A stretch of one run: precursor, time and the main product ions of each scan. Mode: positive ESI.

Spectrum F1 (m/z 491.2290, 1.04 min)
59.0627(214), 187.1453(26), 195.0416(13), 227.1805(43),
308.2026(50), 403.3566(38), 413.3412(78), 437.3437(100),
455.3540(61), 473.3755(94), 491.2348(999)

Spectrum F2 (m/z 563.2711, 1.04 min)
59.0629(158), 238.9906(20), 365.1495(18), 503.3077(101),
521.3284(29), 563.2752(999)

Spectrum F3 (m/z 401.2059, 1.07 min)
59.0626(999), 177.1236(55), 240.2303(64), 289.0660(235),
296.9565(224), 312.1746(171), 340.9755(102), 341.1048(102),
355.2695(63), 356.1692(63), 383.3098(81), 383.3331(65),
383.9828(65)

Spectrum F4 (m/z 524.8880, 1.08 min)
93.0137(21), 98.9877(99), 206.9719(48), 208.9546(160),
210.9563(48), 217.0250(65), 318.9323(40), 320.9198(209),
451.1600(420), 460.8864(95), 516.3382(76), 524.8858(999)

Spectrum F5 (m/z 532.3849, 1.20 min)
89.0627(10), 121.0646(12), 133.0857(36), 165.0932(22),
177.1122(26), 209.1173(11), 233.1890(35), 277.2150(62),
321.2389(20), 342.2787(18), 403.2342(52), 473.2069(86),
514.3806(14), 515.3557(236), 532.3912(999)

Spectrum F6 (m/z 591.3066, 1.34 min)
59.0626(53), 104.1074(17), 483.2576(9), 531.2677(29),
531.3408(31), 532.2495(207), 533.3444(37), 533.4049(15),
573.3934(9), 574.2347(20), 574.2552(12), 574.4034(49),
591.3130(999)

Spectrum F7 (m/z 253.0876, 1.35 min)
59.0630(406), 116.9678(651), 134.9786(49), 195.0366(999)

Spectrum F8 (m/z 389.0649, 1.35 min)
116.9677(228), 195.0365(999), 371.0532(189), 389.0634(60)

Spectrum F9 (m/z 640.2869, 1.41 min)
104.1092(19), 203.0095(38), 244.9414(21), 262.0807(67),
429.3606(25), 446.3182(19), 483.2281(30), 483.2542(80),
499.2224(28), 521.2040(42), 537.1872(263), 537.2313(16),
542.3183(230), 542.3488(45), 558.2938(375), 580.2844(20),
581.2562(49), 582.2949(33), 640.2883(999)

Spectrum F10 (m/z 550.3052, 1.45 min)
104.1086(147), 111.0457(26), 119.0538(40), 119.0860(304),
161.0179(43), 184.0731(250), 185.0766(103), 186.0797(53),
195.0330(26), 203.0091(26), 221.0801(29), 262.0817(49),
265.1098(56), 319.1969(59), 339.2262(36), 356.2703(28),
399.1798(93), 447.2512(31), 449.1453(36), 455.2064(42),
477.2152(117), 477.2400(32), 479.3921(43), 483.2484(199),
491.2804(338), 499.1993(55), 507.2405(201), 515.3718(28),
520.7548(67), 533.2543(566), 533.3677(79), 533.3892(39),
533.4291(79), 542.3170(387), 550.3039(999)

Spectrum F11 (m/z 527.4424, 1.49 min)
59.0629(310), 104.1091(27), 133.0847(15), 327.2014(44),
328.2102(22), 386.2790(61), 455.1787(21), 467.1347(15),
468.2732(53), 468.2929(24), 510.4041(35), 527.4410(999)

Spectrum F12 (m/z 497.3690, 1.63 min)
86.0980(44), 104.1084(182), 105.1116(56), 125.0008(66),
184.0742(999), 185.0772(337), 314.2780(62), 479.3328(391)

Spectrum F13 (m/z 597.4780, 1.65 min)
59.0629(193), 104.1080(261), 162.9461(32), 184.0791(35),
185.0803(25), 236.9793(29), 285.0179(80), 403.3344(43),
419.1889(54), 431.1949(52), 434.2006(20), 475.2204(25),
477.2310(31), 478.2441(125), 479.2597(86), 481.2602(57),
496.3389(223), 497.3412(81), 498.3446(271), 498.3651(27),
513.2042(55), 518.3171(131), 519.3233(22), 534.2673(22),
535.2905(489), 537.2852(47), 537.3165(44), 538.3318(22),
561.4794(31), 561.4897(49), 562.3244(23), 567.2986(50),
579.4347(53), 595.3605(41), 595.4055(46), 597.4831(999)

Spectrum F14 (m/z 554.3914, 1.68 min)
184.0735(160), 478.3274(82), 496.3396(999), 554.3928(100)

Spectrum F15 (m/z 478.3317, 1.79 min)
86.0981(13), 100.1124(7), 125.0010(17), 147.0171(11),
163.0145(15), 165.0309(17), 165.0413(9), 183.0457(28),
184.0488(7), 213.1642(7), 223.0477(13), 229.0058(55),
230.0040(18), 279.1091(13), 281.0455(7), 321.0296(18),
335.1761(13), 337.2740(32), 377.0847(11), 379.1022(13),
380.1186(13), 405.1216(28), 419.2547(50), 433.1547(34),
433.1721(11), 435.1777(11), 436.1773(103), 443.3512(13),
450.1972(8), 460.2903(11), 460.3904(11), 461.1877(166),
461.2695(9), 461.3756(13), 478.3300(999)

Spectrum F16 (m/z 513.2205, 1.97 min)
232.9837(118), 250.9921(56), 319.1945(93), 457.1522(892),
496.4050(43), 513.2228(999)

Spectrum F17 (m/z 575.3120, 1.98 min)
59.0623(112), 116.9641(8), 185.1224(8), 195.0358(8),
234.9781(6), 279.2322(22), 294.9936(10), 321.1867(5),
371.3309(8), 389.3466(11), 421.3387(6), 433.3425(6),
443.3569(6), 461.3578(9), 513.2209(27), 515.1274(7),
515.2277(66), 517.3737(12), 539.4442(13), 557.4599(72),
557.4921(5), 558.3898(10), 558.4331(5), 575.3121(999)

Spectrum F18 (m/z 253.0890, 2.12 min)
59.0626(408), 116.9680(739), 134.9781(63), 195.0368(999),
253.0929(109)

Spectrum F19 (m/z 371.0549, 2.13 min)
59.0628(185), 116.9685(310), 134.9778(53), 184.8630(29),
195.0359(570), 232.9791(66), 268.2702(42), 268.9517(82),
293.0017(63), 310.9908(71), 311.0088(54), 329.0089(179),
336.3185(69), 336.3346(30), 353.0401(71), 371.0558(999)

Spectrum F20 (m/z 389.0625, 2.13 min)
116.9684(260), 195.0362(999), 371.0572(192), 389.0677(62)

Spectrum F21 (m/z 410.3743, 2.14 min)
59.0628(437), 149.0240(126), 167.0347(21), 261.1488(19),
375.2562(18), 393.2295(62), 410.3748(999)

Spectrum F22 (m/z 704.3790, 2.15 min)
184.0740(100), 492.3426(52), 510.3555(999), 704.3860(172)

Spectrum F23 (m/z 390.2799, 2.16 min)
116.9685(371), 117.9738(102), 134.9780(54), 195.0363(999),
196.0399(975), 263.2411(41), 355.2865(161), 372.0587(381),
373.2273(49), 373.3228(46), 390.2846(721)

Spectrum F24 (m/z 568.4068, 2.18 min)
184.0726(310), 374.2997(63), 492.3459(55), 510.3528(999)

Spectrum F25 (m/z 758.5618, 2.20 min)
184.0730(216), 281.0551(34), 341.0225(17), 429.0727(11),
503.0934(15), 532.3242(24), 595.1923(13), 696.2787(20),
756.1052(14), 758.5688(999)

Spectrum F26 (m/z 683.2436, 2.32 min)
116.9687(35), 195.0365(324), 232.9845(48), 324.9095(68),
342.9134(34), 427.0117(841), 445.0219(234), 683.2525(999)

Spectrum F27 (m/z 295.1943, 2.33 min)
71.9535(11), 116.9698(51), 119.0880(5), 134.9798(14),
162.0951(9), 193.1385(5), 195.0381(106), 196.0426(21),
199.0328(12), 207.1145(5), 221.1190(12), 222.1188(5),
225.1093(5), 237.0837(88), 277.2137(14), 295.1937(999)

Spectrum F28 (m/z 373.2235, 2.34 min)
57.0717(58), 59.0625(47), 81.0676(46), 149.1320(50),
246.2262(72), 264.2354(116), 284.2653(69), 295.1944(999),
313.2105(234), 338.2807(112), 355.2130(263), 355.2445(77),
356.1182(201), 356.2873(96)

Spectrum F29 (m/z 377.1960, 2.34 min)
98.9813(36), 147.0260(38), 183.1445(21), 195.0330(44),
256.9642(363), 295.1940(286), 313.2072(37), 317.1864(204),
321.0269(102), 336.2146(19), 359.2946(30), 377.1982(999)

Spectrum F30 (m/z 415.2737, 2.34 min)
295.1947(999), 313.2054(241), 355.2175(247)

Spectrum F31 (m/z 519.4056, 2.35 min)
195.0345(19), 217.1929(20), 221.1575(14), 223.1665(14),
239.1608(153), 268.1400(45), 293.2441(31), 295.1946(23),
295.2093(23), 313.2822(32), 347.3004(42), 355.2126(34),
369.2746(26), 378.1073(35), 383.2967(27), 405.3837(18),
439.1985(29), 459.1975(261), 459.2326(63), 460.2415(54),
460.2592(78), 475.3745(15), 501.3918(82), 502.2257(41),
519.4012(999)

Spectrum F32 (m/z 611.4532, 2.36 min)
279.2303(90), 280.2323(46), 295.1959(999), 313.2053(299),
355.2195(180), 356.0662(55), 373.2452(49), 404.3601(62),
551.4344(891), 558.4509(45), 558.4697(62), 569.4524(57),
576.4650(254), 576.5027(42), 593.4785(57), 594.4845(182),
611.4556(373)

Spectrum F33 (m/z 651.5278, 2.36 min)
59.0623(133), 184.0729(557), 185.0764(129), 395.0703(110),
415.2020(30), 489.2231(66), 547.2662(23), 591.3394(48),
593.4578(49), 607.3856(74), 607.4189(61), 617.4640(37),
617.4899(68), 634.4160(50), 651.5283(999)

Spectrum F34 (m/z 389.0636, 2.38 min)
116.9686(258), 195.0366(999), 371.0550(226), 389.0631(59)

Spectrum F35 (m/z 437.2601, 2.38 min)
59.0625(180), 256.9661(89), 295.1928(160), 313.2138(51),
355.2195(63), 377.1979(999), 395.2092(128), 437.2615(296)

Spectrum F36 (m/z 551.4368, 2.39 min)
59.0634(91), 184.0779(167), 185.0712(92), 233.9907(42),
295.1941(941), 313.2043(255), 413.3257(83), 491.2238(44),
533.1829(47), 551.4316(999)

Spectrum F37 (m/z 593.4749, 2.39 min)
195.0410(77), 243.2140(52), 279.2312(68), 313.1951(17),
315.2365(34), 319.1895(34), 399.2323(57), 399.2779(19),
399.3089(86), 403.3511(57), 403.3758(77), 414.3373(29),
419.3612(49), 450.3682(40), 461.3547(20), 463.3780(41),
473.2427(41), 515.3422(65), 533.2806(33), 533.3100(33),
533.3572(77), 535.3539(22), 540.4307(22), 547.4600(33),
552.4224(95), 557.4573(127), 557.4915(34), 558.4532(394),
575.4436(34), 575.4704(247), 576.4284(57), 576.4440(57),
576.4602(46), 576.4731(106), 593.4726(999)

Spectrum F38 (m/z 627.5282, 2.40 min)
59.0606(68), 432.3873(38), 569.3994(174), 586.3696(221),
592.4601(44), 609.4561(90), 627.5249(999)

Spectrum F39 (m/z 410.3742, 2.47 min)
59.0627(432), 71.0863(42), 115.0786(61), 149.0243(870),
167.0358(94), 217.0197(80), 261.1524(110), 279.1627(92),
328.2440(64), 393.2286(401), 393.3194(197), 410.3708(999)

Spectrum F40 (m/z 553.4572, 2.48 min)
59.0635(229), 104.1116(21), 184.0739(28), 195.0359(41),
553.4576(999)

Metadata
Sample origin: Homo sapiens
Clinical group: healthy control
Material: fasted plasma
Method: positive mode QTOF
Project: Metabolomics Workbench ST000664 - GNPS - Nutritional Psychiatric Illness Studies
